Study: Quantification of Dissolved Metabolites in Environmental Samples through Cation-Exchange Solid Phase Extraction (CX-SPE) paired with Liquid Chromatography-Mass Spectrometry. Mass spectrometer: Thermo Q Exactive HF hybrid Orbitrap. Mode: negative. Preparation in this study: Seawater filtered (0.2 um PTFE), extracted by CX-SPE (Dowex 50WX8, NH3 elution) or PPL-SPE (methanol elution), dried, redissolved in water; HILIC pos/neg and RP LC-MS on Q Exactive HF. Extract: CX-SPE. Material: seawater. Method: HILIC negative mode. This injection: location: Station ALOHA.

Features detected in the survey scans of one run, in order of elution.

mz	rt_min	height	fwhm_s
226.073	16.04	4.7e4	78
61.027	16.11	6.3e4	26
133.013	16.13	9.2e4	25
242.990	16.13	7.3e4	27
125.899	16.14	6.8e4	15
212.017	16.14	6.7e4	69
148.112	16.14	5.7e4	11
212.020	16.16	5.0e4	10
61.115	16.19	1.4e5	6
61.027	16.19	7.5e4	11
61.001	16.23	3.6e5	36
122.035	16.24	3.4e5	12
117.018	16.32	3.5e5	16
122.035	16.32	3.5e5	6
161.009	16.32	1.1e5	14
156.041	16.32	4.4e4	24
61.115	16.34	1.3e5	10
99.925	16.36	9.7e4	18
117.928	16.37	1.8e5	29
212.132	16.37	6.5e4	35
196.903	16.39	5.2e4	20
61.996	16.41	2.7e5	17
136.891	16.41	7.3e4	17
192.911	16.41	4.7e4	23
117.091	16.42	4.9e4	45
227.155	16.42	4.6e4	60
242.105	16.42	4.4e4	32
134.894	16.44	1.6e5	34
272.884	16.44	1.1e5	31
98.024	16.46	3.0e5	268
195.906	16.46	1.2e5	30
61.017	16.47	1.1e5	30
61.115	16.47	1.1e5	4
61.027	16.47	7.0e4	13
212.018	16.47	6.2e4	23
61.002	16.50	5.9e4	11
141.000	16.52	1.4e5	36
228.089	16.52	1.0e5	25
169.051	16.52	8.1e4	15
241.085	16.52	6.8e4	23
232.084	16.52	6.2e4	28
118.926	16.52	4.9e4	28
114.935	16.54	9.0e4	116
238.109	16.54	6.1e4	99
293.176	16.55	6.5e4	152
212.133	16.57	6.3e4	23
214.080	16.59	2.2e5	77
223.987	16.59	7.2e4	12
172.062	16.60	1.6e5	57
137.035	16.60	1.5e5	90
115.029	16.60	8.2e4	5
142.040	16.60	7.7e4	6
219.089	16.60	5.1e4	34
131.043	16.60	4.6e4	62
89.013	16.62	1.3e5	7
161.046	16.65	3.1e5	6
113.023	16.65	6.2e4	15
139.937	16.67	6.7e4	46
61.115	16.73	1.2e5	34
61.027	16.77	5.9e4	16
111.008	16.77	5.2e4	70
61.009	16.80	5.1e4	5
191.019	16.82	3.1e5	204
109.941	16.82	7.6e4	51
61.036	16.82	5.4e4	30
90.009	16.83	3.2e5	42
133.040	16.83	1.6e5	74
94.029	16.83	1.0e5	11
133.013	16.83	8.6e4	117
158.072	16.83	7.1e4	15
177.041	16.83	6.7e4	4
217.976	16.83	4.5e4	18
137.940	16.85	3.7e5	84
61.027	16.87	5.4e4	12
131.993	16.88	9.9e4	14
104.024	16.88	7.1e4	11
320.896	16.90	8.0e4	89
139.006	16.90	7.3e4	90
155.036	16.91	7.3e4	18
183.988	16.93	7.4e4	17
298.914	16.93	5.8e4	63
112.003	16.93	4.5e4	54
136.948	16.95	4.8e4	52
61.996	17.00	2.3e5	3
360.889	17.01	6.1e4	26
258.922	17.01	6.1e4	66
61.003	17.03	6.5e4	40
121.040	17.06	2.4e5	69
69.008	17.06	1.3e5	14
100.039	17.06	1.2e5	115
94.004	17.06	1.1e5	27
135.030	17.06	1.0e5	8
196.062	17.06	8.2e4	8
112.039	17.06	7.5e4	37
94.040	17.06	5.2e4	49
148.062	17.06	5.1e4	25
97.003	17.06	5.0e4	28
214.080	17.08	2.6e5	275
141.000	17.08	1.4e5	65
283.639	17.08	8.7e4	933
